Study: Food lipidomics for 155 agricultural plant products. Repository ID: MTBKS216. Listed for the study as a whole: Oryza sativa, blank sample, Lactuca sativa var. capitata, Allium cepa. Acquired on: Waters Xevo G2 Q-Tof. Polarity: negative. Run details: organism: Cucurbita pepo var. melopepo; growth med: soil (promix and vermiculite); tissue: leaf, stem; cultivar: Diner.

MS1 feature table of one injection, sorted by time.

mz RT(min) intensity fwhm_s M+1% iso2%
324.7165 9.36 2.3e2 3 - -
199.8034 9.36 3.7e2 3 - -
695.4603 9.37 7.2e2 2 - -
951.5178 9.37 5.0e2 2 - -
939.5522 9.37 2.9e2 2 - -
975.8158 9.37 2.3e2 2 - -
692.4390 9.37 4.9e2 3 - -
673.4753 9.37 3.2e2 2 - -
219.8465 9.37 2.8e2 3 - -
732.4471 9.37 2.1e2 2 - -
699.5018 9.38 2.0e2 2 - -
754.4533 9.38 2.0e2 2 - -
144.8808 9.38 4.5e2 3 - -
951.4981 9.38 3.3e2 1 - -
159.9789 9.38 2.1e2 3 - -
686.6869 9.38 6.1e2 1 - -
767.4247 9.39 2.5e2 4 - -
197.8105 9.40 4.2e2 2 - -
195.8098 9.40 4.2e2 3 - -
144.8836 9.40 3.0e2 2 - -
320.7151 9.41 4.2e2 3 - -
139.0114 9.41 2.2e2 2 - -
221.8408 9.41 2.6e2 3 - -
124.0544 9.41 2.2e2 2 - -
938.5543 9.41 6.7e2 2 - -
141.9350 9.41 2.0e2 2 - -
187.9439 9.42 3.1e2 3 - -
255.8202 9.42 2.1e2 2 - -
146.8776 9.42 2.0e2 2 - -
754.4267 9.42 3.9e2 3 - -
697.4746 9.43 3.3e2 3 - -
767.4127 9.43 2.5e2 2 - -
221.8453 9.43 2.8e2 3 - -
812.3976 9.43 2.1e2 2 - -
699.4936 9.43 2.0e2 3 - -
195.8144 9.44 6.1e2 3 - -
694.4490 9.44 4.3e2 2 - -
322.7190 9.44 3.1e2 2 - -
137.0086 9.44 3.0e2 2 - -
673.4821 9.44 2.8e2 4 - -
199.8048 9.44 2.7e2 4 - -
485.2918 9.44 2.0e2 1 - -
320.7200 9.45 3.4e2 4 - -
106.0394 9.46 3.8e2 2 - -
951.5322 9.47 5.9e2 3 - -
204.9415 9.47 4.4e2 2 - -
123.0578 9.47 2.1e2 3 - -
699.5024 9.48 2.4e2 2 - -
322.7150 9.48 3.5e2 3 - -
111.0231 9.48 2.0e2 1 - -
937.5292 9.48 5.8e2 2 - -
255.8238 9.49 2.3e2 3 - -
727.4126 9.49 2.1e2 3 - -
692.4359 9.50 4.1e2 2 - -
729.4205 9.50 2.1e2 3 - -
697.4867 9.50 5.0e2 2 - -
696.4743 9.50 3.6e2 4 - -
219.8441 9.51 3.6e2 3 - -
139.0486 9.51 2.0e2 2 - -
134.0354 9.51 3.4e2 3 - -
951.5172 9.51 2.8e2 1 - -
672.4703 9.51 5.7e2 8 - -
199.8017 9.51 2.1e2 2 - -
937.5470 9.53 4.8e2 2 - -
698.4811 9.53 3.6e2 2 - -
144.8784 9.53 3.5e2 4 - -
199.8063 9.53 2.6e2 2 - -
324.7144 9.53 2.5e2 3 - -
322.7093 9.53 2.4e2 4 - -
197.8090 9.54 5.6e2 5 - -
670.4470 9.54 7.4e2 2 - -
157.9317 9.54 2.8e2 2 - -
754.4338 9.54 2.6e2 3 - -
938.5538 9.55 3.6e2 3 - -
219.8464 9.55 2.7e2 2 - -
320.7146 9.56 5.2e2 5 - -
134.0397 9.56 3.5e2 2 - -
729.4034 9.56 3.0e2 3 - -
938.5414 9.56 3.1e2 3 - -
199.8029 9.56 2.9e2 2 - -
693.4546 9.57 8.3e2 5 - -
322.7123 9.57 3.5e2 2 - -
732.4521 9.57 2.1e2 3 - -
673.4704 9.58 3.7e2 3 - -
698.4926 9.58 2.5e2 2 - -
769.4299 9.59 2.5e2 3 - -
160.8446 9.59 2.0e2 2 - -
197.8072 9.60 5.3e2 2 - -
124.0515 9.60 2.3e2 5 - -
123.0538 9.60 2.8e2 3 - -
485.2948 9.60 2.6e2 2 - -
137.0073 9.61 2.1e2 1 - -
952.5158 9.62 2.8e2 2 - -
100.9339 9.63 8.3e2 5 - -
320.7201 9.63 4.5e2 5 - -
868.6077 9.63 4.4e2 1 - -
789.4032 9.63 2.2e2 3 - -
169.8733 9.63 2.0e2 1 - -
195.8107 9.63 6.9e2 3 - -
123.0584 9.63 4.4e2 2 - -
